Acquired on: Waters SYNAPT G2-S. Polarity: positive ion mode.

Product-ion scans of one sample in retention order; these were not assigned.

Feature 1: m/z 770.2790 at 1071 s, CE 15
129.1065=1.000
162.0510=0.386
184.0737=0.300
414.7623=0.357
416.7125=0.214
443.7882=0.943
480.7151=0.686
494.7011=0.286
498.7780=0.371
511.1367=0.229
536.6462=0.300
588.7803=0.329
613.8063=0.286
615.5892=0.300
618.7277=0.243
621.6176=0.271
633.3826=0.300
640.7134=0.371
679.7554=0.271
691.5752=0.386
723.3339=0.400
725.5952=0.271

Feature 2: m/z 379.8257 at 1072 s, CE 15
130.0642=0.591
139.1239=0.909
144.8682=0.591
170.9903=0.545
172.8889=0.500
180.8360=0.523
197.8690=0.545
200.0917=0.659
216.9863=0.591
237.0510=0.886
241.8686=0.682
242.8742=0.614
245.8216=0.717
262.1708=0.477
266.7897=0.545
271.8421=0.500
289.8564=0.545
294.6827=0.477
296.8008=0.795
298.7910=0.659
318.8465=1.000
343.8262=0.682

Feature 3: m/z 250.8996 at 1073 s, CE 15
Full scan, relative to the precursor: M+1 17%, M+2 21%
132.9020=0.351
150.9155=0.375
151.9275=0.526
171.1175=0.876
194.9043=1.000
244.8218=0.351

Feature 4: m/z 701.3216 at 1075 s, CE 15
154.9427=0.500
301.9227=1.000
333.1834=0.523
341.0480=0.568
369.1211=0.818
386.8041=0.500
468.8172=0.477
488.2135=0.659
489.9103=0.659
502.0872=0.568
519.6984=0.545
524.6778=0.591
574.6959=0.523
588.6746=0.682
591.7117=0.477
602.6120=0.545
607.6358=0.591
625.3897=0.477
642.2347=0.909
654.1949=0.659
654.6240=0.545
675.0232=0.477

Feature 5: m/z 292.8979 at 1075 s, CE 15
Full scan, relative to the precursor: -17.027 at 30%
171.0360=0.688
200.9151=0.875
204.8905=0.719
206.9007=0.719
209.8758=0.625
210.8808=0.688
210.9057=0.719
221.0842=0.625
224.9084=0.594
228.8773=0.531
232.8242=1.000
235.8875=0.438
253.8860=0.500

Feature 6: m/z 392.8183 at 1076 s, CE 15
113.8807=0.644
156.8919=1.000
185.9740=0.739
203.8095=0.572
206.8321=0.739
206.8434=0.620
226.1104=0.524
233.8526=0.691
246.8785=0.977
247.8444=0.644
260.7920=0.500
261.8619=0.620
265.7964=0.596
271.8017=0.620
280.8440=0.667
289.9005=0.715
302.8273=0.810
306.8637=0.548
309.7956=0.596
310.8896=0.524
328.9023=0.524
352.7577=0.786

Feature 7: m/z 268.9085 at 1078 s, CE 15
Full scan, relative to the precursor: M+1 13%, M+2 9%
165.9269=0.657
187.8550=0.514
188.8378=0.457
209.0317=1.000
209.8742=0.571
210.0025=0.569
212.8738=0.400
230.8859=0.829

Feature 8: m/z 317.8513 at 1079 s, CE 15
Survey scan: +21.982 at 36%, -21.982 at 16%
112.1117=0.706
112.8992=0.407
137.9863=0.434
143.0850=1.000
178.9428=0.488
193.0990=0.433
198.0428=0.380
198.9648=0.706
204.8849=0.922
212.8395=0.434
215.8239=0.488
221.0190=0.570
233.8623=0.516
234.8464=0.732
244.9973=0.434
255.1517=0.624
263.2357=0.516
274.8568=0.380
302.9335=0.597

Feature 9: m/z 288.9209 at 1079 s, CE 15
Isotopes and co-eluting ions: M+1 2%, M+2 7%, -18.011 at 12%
116.9301=0.401
129.8833=0.367
130.9085=0.408
140.9224=0.306
151.8934=0.590
158.0622=0.388
158.8640=0.306
164.8730=0.447
172.8605=0.592
179.1895=0.306
184.8794=0.531
206.8578=0.428
211.8746=1.000
212.8734=0.939
228.8794=0.367
230.1992=0.388
230.8753=0.714
231.8556=0.408
232.9071=0.347
235.8480=0.510
246.0014=0.346
254.8446=0.571

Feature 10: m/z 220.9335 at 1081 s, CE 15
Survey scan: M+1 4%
133.9117=1.000
134.2316=1.000

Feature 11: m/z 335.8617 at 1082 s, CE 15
136.0638=0.448
144.8633=0.569
169.9232=0.328
171.8593=0.362
172.8875=0.379
180.9062=0.517
188.8392=0.414
203.8376=1.000
204.8371=0.483
206.9008=0.586
207.8385=0.414
207.8988=0.604
214.8536=0.552
222.8503=0.396
223.8222=0.379
235.8740=0.483
252.9116=0.414
255.8492=0.689
262.8683=0.552
274.8342=0.414
292.7467=0.586
313.8425=0.379

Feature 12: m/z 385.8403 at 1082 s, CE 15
122.9493=0.289
220.8567=0.289
226.9234=0.378
234.8412=0.500
254.8376=0.267
256.8476=0.511
260.8985=0.267
265.7940=0.289
266.7879=0.267
276.8296=0.811
277.8401=0.700
284.8152=0.256
287.9656=1.000
301.8467=0.300
317.8608=0.411
324.8268=0.278
327.7991=0.270
327.8077=0.246
327.8148=0.246
337.8187=0.322
341.8435=0.278
343.1540=0.311

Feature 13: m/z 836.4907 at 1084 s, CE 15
209.0912=0.300
292.8997=0.271
294.9409=0.314
411.0847=0.329
415.8315=0.357
430.9119=0.300
484.1936=0.300
543.8433=1.000
545.0208=0.329
549.6530=0.329
587.6509=0.457
621.3028=0.386
626.6577=0.500
634.1174=0.314
678.7078=0.343
680.0068=0.400
717.6087=0.329
752.1143=0.557
760.5478=0.457
780.4075=0.814
810.5914=0.286
819.6439=0.371

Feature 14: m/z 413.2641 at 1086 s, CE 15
121.0261=0.574
196.0839=0.500
203.9219=0.611
204.8399=0.573
243.7900=0.556
245.8994=0.537
246.8901=0.518
261.7729=0.685
263.8106=0.500
264.7961=0.556
267.8065=0.667
283.8177=0.741
284.7917=0.629
288.7873=0.500
294.8749=0.648
301.1447=0.833
310.7981=0.537
327.8388=0.481
329.8444=0.519
353.8082=1.000
357.8083=0.528
413.2581=0.944

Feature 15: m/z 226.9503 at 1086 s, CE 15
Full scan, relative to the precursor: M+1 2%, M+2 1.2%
108.0016=0.270
132.9025=0.238
149.9067=1.000
152.2088=0.312

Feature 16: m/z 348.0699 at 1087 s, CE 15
127.8835=0.247
130.8954=0.288
136.0602=0.964
136.0648=0.691
151.9230=0.280
170.8742=0.239
171.8603=0.264
197.8491=0.280
204.8249=0.316
204.8325=1.000
204.8398=0.554
230.8342=0.239
238.8370=0.338
248.8276=0.379
266.8317=0.339
266.8405=0.271
267.8340=0.239
271.7852=0.470
277.8053=0.247
307.8626=0.346
311.7915=0.272
346.3519=0.247

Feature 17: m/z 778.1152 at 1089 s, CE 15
200.0460=0.404
232.1314=0.447
480.6753=0.404
510.6830=0.841
528.7503=0.681
531.6900=0.617
553.2045=0.553
569.2551=0.489
576.7459=0.915
577.7020=0.660
588.6727=0.617
597.2963=0.532
602.7623=0.511
632.6428=0.404
674.6542=0.638
686.6506=0.447
691.6637=0.447
709.1039=0.468
709.5807=0.489
715.0530=0.404
719.2956=1.000
773.0287=0.426

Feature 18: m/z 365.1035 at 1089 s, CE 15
152.9050=0.392
173.8720=0.608
189.9832=0.824
205.8465=0.471
208.8763=0.471
217.8691=0.664
223.0767=0.431
224.8348=1.000
228.9032=0.686
245.0666=0.706
269.7938=0.412
273.2775=0.412
278.1472=0.451
288.8510=0.490
289.8407=0.529
301.8011=0.471
302.8563=0.471
309.8078=0.529
310.8974=0.686
318.7818=0.451
329.8049=0.882
365.1036=0.677

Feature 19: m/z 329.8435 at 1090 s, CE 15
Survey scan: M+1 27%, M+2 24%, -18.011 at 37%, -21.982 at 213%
104.8577=0.641
122.8840=0.375
132.9070=0.609
132.9323=0.530
133.9033=0.641
167.9007=0.438
173.8938=0.359
184.8830=0.531
190.8976=0.500
205.1009=0.875
206.8941=0.359
216.8332=0.469
217.8401=0.672
232.8144=0.531
236.8568=0.969
244.9116=0.891
249.8341=1.000
256.0987=0.375
270.8530=0.578
287.8512=0.578
288.8555=0.438
290.8344=0.422

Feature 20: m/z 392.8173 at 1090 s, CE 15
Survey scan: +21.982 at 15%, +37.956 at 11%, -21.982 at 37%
121.0305=0.660
156.8905=0.424
186.9114=0.420
192.9389=0.420
215.1198=0.580
244.8134=0.560
244.9511=0.500
258.8329=0.420
260.7939=0.820
262.1497=0.520
268.9627=1.000
274.7318=0.480
277.9180=0.640
289.8230=0.680
301.1823=0.660
302.7397=0.760
302.8235=0.420
309.8387=0.520
331.7987=0.600
348.8585=0.560
350.7420=0.480
351.7622=0.580

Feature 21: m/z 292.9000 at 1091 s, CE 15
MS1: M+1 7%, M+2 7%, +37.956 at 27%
118.9190=0.326
127.8876=0.391
150.9128=1.000
170.8690=0.304
178.9106=0.652
178.9545=0.348
186.8818=0.478
191.0411=0.391
191.8593=0.630
193.8921=0.543
202.8707=0.370
209.8699=0.299
209.8770=0.551
224.8773=0.413
254.8849=0.783
256.8424=0.304
276.9091=0.326
290.8289=0.326

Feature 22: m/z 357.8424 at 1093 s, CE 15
112.0730=0.442
115.0553=0.461
136.0611=0.442
141.9732=0.385
158.9307=0.577
160.9870=0.575
173.1324=0.500
175.8339=0.558
194.9067=0.442
204.1638=0.750
224.9106=1.000
225.9105=0.385
226.9135=0.558
235.8435=0.865
248.8098=0.596
253.8484=0.481
259.8544=0.442
268.1027=0.442
270.8800=0.539
298.8464=0.442
319.1438=0.558
345.2134=0.481

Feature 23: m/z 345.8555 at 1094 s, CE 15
109.9729=0.151
112.8989=0.210
136.0633=1.000
137.0712=0.259
170.9302=0.137
184.9764=0.151
199.0635=0.151
202.8362=0.395
204.8305=0.633
204.8368=0.539
212.8631=0.146
221.1296=0.137
222.8506=0.146
246.8062=0.146
246.8349=0.141
248.8275=0.607
249.8278=0.141
266.8280=0.279
266.8360=0.255
273.8029=0.259
307.8451=0.176
318.8746=0.200

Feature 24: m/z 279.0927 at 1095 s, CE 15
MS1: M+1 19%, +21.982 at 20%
116.9302=0.059
123.0011=0.038
129.0705=0.161
129.8882=0.048
131.0871=0.066
141.0748=0.044
153.0717=0.072
154.0775=0.062
171.0371=0.090
173.0504=0.167
175.8687=0.035
183.0342=0.107
188.8616=0.047
190.8721=0.041
199.0352=0.040
201.0453=1.000
201.0510=0.211
202.0463=0.268
204.0616=0.037
212.8943=0.041
234.8695=0.037
279.0905=0.529

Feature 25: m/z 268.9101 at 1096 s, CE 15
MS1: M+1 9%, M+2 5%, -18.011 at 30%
122.9497=0.422
127.8747=0.311
159.9543=0.444
171.8602=0.444
185.8564=0.822
192.8774=0.600
206.9037=1.000
208.9011=0.733
209.8737=0.867
212.8846=0.467
224.9093=0.422
233.8608=0.355
247.2630=0.467

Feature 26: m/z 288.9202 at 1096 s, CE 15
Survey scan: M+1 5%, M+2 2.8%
118.0661=0.452
131.9006=0.613
171.8625=0.613
182.9282=1.000
184.8843=0.839
189.2432=0.484
189.8821=0.677
192.8714=0.839
198.1585=0.484
205.1829=0.581
206.9099=0.484
210.8709=0.484
212.8672=0.774
214.8296=0.452
229.8860=0.613
230.7372=0.807
256.8299=0.839
269.8058=0.613
272.8575=0.613
274.1412=0.516

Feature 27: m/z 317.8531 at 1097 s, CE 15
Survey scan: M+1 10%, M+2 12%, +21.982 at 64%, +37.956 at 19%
132.9044=0.322
151.8980=0.408
156.0936=0.408
160.9149=0.422
170.8617=0.643
188.8927=0.322
194.8359=0.365
194.8681=0.408
198.9232=0.344
207.9894=0.408
215.8269=0.559
215.8352=1.000
218.8539=0.623
235.8335=0.344
248.8874=0.623
249.8283=0.408
253.8890=0.494
256.8825=0.387
258.8998=0.430
262.8187=0.427
284.7935=0.537

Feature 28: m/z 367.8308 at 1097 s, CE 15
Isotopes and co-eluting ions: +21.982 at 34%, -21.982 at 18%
113.9738=0.453
136.9330=0.372
170.1339=0.372
178.8813=0.415
178.9046=0.736
189.8270=0.377
200.8801=0.415
205.0623=0.415
243.8627=0.604
248.7994=0.661
249.8214=0.359
249.8441=0.887
259.8016=0.491
264.8209=0.434
266.8502=0.528
275.0114=0.377
278.8293=0.547
284.8876=0.510
287.8495=0.415
302.8349=0.604
310.7974=0.981
311.8319=1.000

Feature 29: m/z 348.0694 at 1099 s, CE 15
136.0624=0.740
137.0636=0.560
204.8302=1.000
204.8367=0.571
218.8541=0.303
222.8449=1.000
234.8415=0.437
248.8242=0.538
249.8416=0.384
253.0855=0.303
258.7986=0.336
265.8247=0.926
266.7913=0.490
267.8554=0.376
269.8368=0.314
270.3083=0.460
273.3092=0.303
290.1121=0.336
295.7942=0.292
309.7976=0.437
332.8492=0.426
343.8098=0.292

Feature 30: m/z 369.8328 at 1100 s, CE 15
140.9131=0.638
175.8331=0.617
178.8729=0.404
192.8736=0.404
204.8309=0.724
206.8204=0.511
212.8529=0.660
216.7932=0.404
219.0862=0.426
244.7893=0.575
249.8339=1.000
251.8284=0.447
265.8311=0.724
268.8730=0.426
269.8426=0.447
284.8583=0.447
287.8459=0.596
291.8183=0.787
302.8936=0.724
310.8900=0.404
311.7914=0.406
329.8678=0.447

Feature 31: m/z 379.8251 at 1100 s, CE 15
112.8974=0.548
144.9392=0.614
178.8928=0.643
209.8339=0.643
220.8543=0.952
231.8581=0.548
232.0812=0.619
233.8395=1.000
245.8253=0.548
248.8678=0.595
248.8925=0.905
260.8637=0.571
265.7678=0.619
270.3335=0.714
281.7968=0.762
293.8284=0.643
298.7938=0.595
303.2774=0.714
314.8054=0.643
317.8110=0.786
318.8433=0.571
321.8474=0.619

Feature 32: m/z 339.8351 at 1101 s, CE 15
162.9095=1.000
191.8468=0.472
194.8249=0.565
195.9797=0.566
196.9527=0.509
206.8974=0.374
212.8569=0.585
216.7992=0.396
234.9767=0.490
235.8385=0.490
241.8574=0.547
261.8522=0.396
264.7995=0.432
269.0991=0.358
276.8250=0.377
278.8358=0.547
280.8441=0.358
284.8058=0.415
290.8133=0.358
296.9122=0.509
315.6823=0.490
324.9825=0.396

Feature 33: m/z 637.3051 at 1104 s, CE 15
215.8125=0.344
288.8747=0.394
329.8402=0.394
330.8611=0.492
344.8076=0.853
354.9177=0.606
373.7715=0.524
386.2773=0.377
394.8400=1.000
417.7233=0.377
426.6548=0.475
458.7902=0.426
468.4520=0.853
472.7972=0.508
480.1875=0.377
483.7461=0.475
489.6923=0.410
490.7859=0.443
504.8589=0.426
561.2640=0.361
579.6115=0.524
589.5868=0.394

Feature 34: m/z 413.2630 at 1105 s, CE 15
129.9580=0.231
180.9362=0.190
218.8799=0.273
223.8450=0.198
244.9269=0.339
249.7830=0.190
258.9077=0.405
264.7817=0.215
276.8403=0.248
278.8066=0.182
280.8439=0.182
283.8001=0.182
283.8171=0.242
298.8076=0.207
299.8791=0.190
301.1408=1.000
310.8062=0.182
310.9143=0.537
315.0574=0.174
325.8421=0.322
366.7524=0.314
378.7827=0.306

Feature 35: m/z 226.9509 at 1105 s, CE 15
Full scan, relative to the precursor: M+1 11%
143.0849=0.667
157.9031=0.750
167.9178=0.697
216.0908=1.000

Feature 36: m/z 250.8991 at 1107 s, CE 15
131.0364=0.491
151.9920=1.000
162.9267=0.531
173.0800=0.875
191.8487=0.625
202.8807=0.750

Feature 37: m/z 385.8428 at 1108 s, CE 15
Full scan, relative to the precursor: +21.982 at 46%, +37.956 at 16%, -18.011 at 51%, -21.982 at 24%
112.9260=0.478
164.9234=0.587
173.9379=0.494
175.9927=0.717
191.8626=0.609
218.8246=0.500
224.0342=0.565
246.8075=0.543
254.8422=1.000
256.8472=0.935
259.0397=0.696
266.7955=0.739
271.8360=0.652
282.7902=0.804
283.8107=0.783
297.8376=0.652
298.8052=0.630
311.0794=0.674
311.7803=0.630
312.8152=0.804
324.1224=0.500
325.8464=0.804

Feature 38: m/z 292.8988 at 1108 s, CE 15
116.9319=1.000
130.8909=0.740
134.8750=0.560
134.8963=0.400
139.0834=0.320
150.9161=0.340
162.9107=0.420
174.8760=0.719
188.8587=0.400
191.8832=0.440
193.8763=0.300
194.8767=0.280
204.8340=0.599
209.8732=0.302
209.8802=0.658
211.8857=0.300
216.8638=0.420
234.8279=0.760
238.8507=0.300
254.2273=0.400

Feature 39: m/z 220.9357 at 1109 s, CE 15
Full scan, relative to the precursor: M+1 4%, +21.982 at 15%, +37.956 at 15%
108.9211=1.000
118.9222=0.947
129.9016=0.790
206.9022=0.737

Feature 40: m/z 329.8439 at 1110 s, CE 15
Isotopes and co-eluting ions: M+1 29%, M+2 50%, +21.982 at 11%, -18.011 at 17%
140.9181=0.371
149.0620=0.903
180.0890=0.726
185.9982=0.371
200.8359=0.452
214.8968=1.000
215.8254=0.466
215.8499=0.674
218.8367=0.403
218.8712=0.532
234.8328=0.516
239.8190=0.436
240.8763=0.839
249.8335=0.677
250.8406=0.690
257.8537=0.387
269.8415=0.613
287.8463=0.730
287.8527=0.711
288.8574=0.581
290.9720=0.387
300.8222=0.661

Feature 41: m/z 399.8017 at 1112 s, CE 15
152.0274=0.750
170.9925=0.428
189.9775=0.393
193.0171=0.661
214.0563=0.518
214.9017=0.536
232.0120=0.375
232.8343=0.607
266.7966=0.464
266.9135=0.607
280.1811=0.911
282.8134=0.750
284.8060=0.428
292.1108=0.447
296.8326=0.372
334.8281=1.000
336.8630=0.464
340.3161=0.375
354.7990=0.750
356.8037=0.375
381.1938=0.428
393.9323=0.696

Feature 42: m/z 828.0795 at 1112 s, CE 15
186.0757=0.405
374.7864=1.000
483.0583=0.551
560.7278=0.408
582.1647=0.449
597.9107=0.469
615.8171=0.469
618.6291=0.633
627.5329=0.510
657.6528=0.796
676.9302=0.612
696.6070=0.816
706.5604=0.428
732.4437=0.612
752.9229=0.449
762.7815=0.551
767.4908=0.408
783.7977=0.469
793.7566=0.551
798.7045=0.490
814.1588=0.673
820.0242=0.388

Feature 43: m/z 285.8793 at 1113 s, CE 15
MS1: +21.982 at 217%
116.9301=0.111
122.1446=0.184
158.8919=0.081
173.0944=0.129
182.0585=0.116
192.8682=0.069
209.8726=1.000
210.8774=0.069
210.8837=0.159
211.8688=0.098
212.8721=0.099
220.9314=0.099
226.8845=0.073
227.8845=0.146
228.8914=0.099
240.8517=0.150
240.8809=0.176
251.9031=0.086
268.9066=0.073

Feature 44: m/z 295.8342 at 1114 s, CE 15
127.8902=0.207
132.9044=0.114
137.0713=0.159
138.9219=0.126
139.8976=0.115
171.8599=1.000
180.8981=0.148
186.8427=0.132
189.8691=0.099
192.8751=0.110
196.8557=0.236
205.8488=0.104
207.9085=0.104
208.8827=0.121
209.8730=0.319
211.8831=0.209
217.8625=0.148
220.0001=0.132
255.8775=0.209
261.8560=0.121
265.9590=0.231
279.8595=0.115

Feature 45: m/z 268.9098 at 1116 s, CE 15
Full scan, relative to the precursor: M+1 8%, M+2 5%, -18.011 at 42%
127.8893=0.651
153.9700=0.365
176.0118=0.317
194.8853=0.460
198.9282=0.365
224.9030=0.238
241.2359=0.857
251.8732=1.000

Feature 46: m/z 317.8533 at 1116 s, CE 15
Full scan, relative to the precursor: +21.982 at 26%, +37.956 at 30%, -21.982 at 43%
106.0649=0.439
116.9326=0.537
117.9082=0.509
127.8637=0.583
174.8847=0.488
176.9131=0.463
193.8773=0.557
199.8373=0.512
200.7724=0.683
215.8263=1.000
226.9388=0.463
229.8749=0.585
234.8349=0.976
234.8632=0.463
252.1852=0.585
254.8131=0.415
264.0604=0.537
271.8267=0.634
280.8526=0.415
284.8439=0.878
286.7975=0.585
301.8418=0.463

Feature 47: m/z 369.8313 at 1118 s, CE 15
139.8901=0.452
146.0507=0.310
162.0764=0.250
178.9046=0.271
200.0268=0.381
227.7845=0.262
229.8578=0.274
237.9845=0.286
248.8237=0.333
248.8471=0.238
248.8892=0.274
250.8205=1.000
251.8320=0.548
263.7975=0.298
270.1589=0.452
292.7911=0.286
301.8238=0.298
304.8293=0.286
314.8423=0.452
331.7044=0.274
333.8279=0.428
337.9737=0.333

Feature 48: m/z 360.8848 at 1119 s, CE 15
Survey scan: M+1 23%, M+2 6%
152.0544=0.297
156.8917=0.240
178.9017=0.240
195.8421=0.274
206.8974=0.708
216.8348=0.572
221.8323=0.309
224.9087=0.506
224.9152=1.000
226.9017=0.480
228.8529=0.263
264.8552=0.263
264.8990=0.297
283.7824=0.286
286.7900=0.332
287.8386=0.309
288.1546=0.286
291.8009=0.366
303.8124=0.320
320.8015=0.320
341.8091=0.240
345.8148=0.332

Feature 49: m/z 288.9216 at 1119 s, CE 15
116.9333=0.423
134.0482=0.320
172.8595=0.537
174.8643=0.293
186.9021=0.439
193.8195=0.305
198.8720=0.244
198.9249=0.602
210.8698=0.244
211.8781=0.260
211.8865=0.277
212.8693=0.465
212.8746=1.000
212.8813=0.169
221.8158=0.342
223.8988=0.358
229.8675=0.684
229.8757=0.309
230.8811=0.586
232.8209=0.309

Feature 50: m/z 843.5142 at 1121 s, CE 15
352.9108=0.756
354.3747=0.708
369.7674=0.561
414.6550=0.463
449.7797=0.512
524.1465=0.390
529.6701=0.488
614.6338=0.585
617.9066=0.708
644.5636=0.512
653.5897=0.439
659.0942=0.390
659.2848=0.859
688.5587=0.927
694.6303=0.683
694.7073=0.488
706.1524=0.390
724.6049=0.463
731.7456=0.463
778.5370=0.561
779.6172=0.488
827.1689=1.000

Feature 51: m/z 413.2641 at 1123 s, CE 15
154.9366=0.472
194.8745=0.625
205.8414=0.681
214.9208=0.361
228.8457=0.556
240.8829=0.389
253.0451=0.361
263.7939=0.458
264.8005=0.500
265.8050=0.944
267.8048=0.792
280.9024=0.458
283.8237=0.361
289.2343=0.375
290.7990=0.458
333.7574=0.389
333.7933=0.361
339.7776=0.375
349.8233=0.583
355.8024=1.000
356.8166=0.542
413.2650=0.931

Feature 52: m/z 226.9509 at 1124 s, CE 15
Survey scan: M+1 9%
112.8994=0.410
124.4577=1.000
138.7883=0.410

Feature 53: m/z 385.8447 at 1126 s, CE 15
158.9479=0.825
170.8759=0.625
198.9212=0.625
217.8659=0.525
222.9076=0.616
235.8344=0.900
248.8270=0.775
257.8537=0.550
268.1626=0.725
270.8578=0.925
274.8565=0.725
279.8373=0.825
282.8133=0.600
294.8065=0.800
302.7782=0.625
307.7568=0.550
316.8059=0.725
324.8327=0.550
326.7731=0.650
339.8354=0.625
341.8367=0.584
366.7607=1.000

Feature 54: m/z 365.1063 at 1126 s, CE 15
136.0633=0.953
152.0593=0.338
168.0061=0.431
188.9876=0.292
194.9087=0.923
210.8742=0.460
215.0811=0.615
215.9027=0.292
216.8572=0.461
235.8787=0.292
248.8259=0.323
249.8508=1.000
257.7879=0.292
279.2273=0.292
285.8556=0.662
286.3142=0.508
294.7488=0.615
300.8449=0.292
312.2735=0.292
318.8541=0.631
320.8213=0.292
328.8446=0.354

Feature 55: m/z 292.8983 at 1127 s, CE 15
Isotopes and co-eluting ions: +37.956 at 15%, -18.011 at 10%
132.9043=1.000
138.9162=0.500
140.9104=0.500
169.8661=0.449
181.1055=0.864
187.8748=0.567
188.8361=0.318
192.8694=0.386
203.8655=0.409
207.8447=0.409
209.8698=0.513
209.8750=0.761
211.8894=0.364
222.8436=0.568
231.8393=0.341
231.8879=0.364
232.7908=0.613
233.9058=0.773
240.8795=0.523
248.8871=0.432
256.8370=0.455
273.8885=0.818

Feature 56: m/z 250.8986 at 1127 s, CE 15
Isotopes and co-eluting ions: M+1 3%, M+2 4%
132.9039=1.000
141.0452=0.692
142.0632=0.885
168.9184=0.577

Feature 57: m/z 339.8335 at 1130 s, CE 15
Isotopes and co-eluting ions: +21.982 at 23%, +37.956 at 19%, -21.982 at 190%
134.9430=1.000
142.9399=0.305
165.0260=0.305
175.0839=0.390
187.9017=0.525
189.8504=0.983
190.8372=0.356
190.8506=0.305
203.0514=0.458
204.8373=0.356
204.9091=0.305
205.8626=0.322
207.8841=0.271
209.0794=0.322
212.8477=0.356
222.8364=0.322
227.7864=0.373
233.8291=0.393
233.8378=0.339
260.8102=0.305
289.8330=0.339
296.1636=0.339

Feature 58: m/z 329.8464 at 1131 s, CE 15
114.0465=0.426
124.8899=0.180
136.0624=0.220
140.9154=0.221
194.8707=0.213
217.8386=0.271
218.8799=0.237
229.1182=0.180
229.8591=0.197
232.8242=0.238
233.8542=0.229
240.8763=0.180
242.8755=0.221
249.8331=1.000
250.8350=0.180
251.8562=0.254
268.8754=0.336
269.8398=0.526
270.8404=0.312
287.8551=0.180
289.8480=0.197
290.8564=0.188

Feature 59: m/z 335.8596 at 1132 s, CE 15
132.9009=0.790
136.9310=0.698
154.9822=0.660
162.9122=0.396
172.0465=0.490
180.8911=0.660
182.8891=0.642
187.0157=0.773
192.8370=0.604
206.8942=0.490
206.9015=1.000
209.8763=0.566
214.1978=0.642
234.8461=0.604
242.9248=0.679
245.7924=0.415
250.8342=0.396
251.8366=0.962
255.8468=0.490
273.8629=0.490
317.8490=0.773
328.7971=0.472

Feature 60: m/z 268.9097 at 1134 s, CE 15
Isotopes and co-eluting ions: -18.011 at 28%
116.9417=0.307
132.9057=0.427
158.8697=0.213
167.9155=0.267
171.8596=0.267
174.8774=0.320
189.8663=0.533
205.8691=0.187
209.8756=0.360
211.8815=0.613
212.8737=0.213
213.8393=0.333
215.1019=0.267
250.1527=1.000
251.9081=0.213
251.9626=0.493
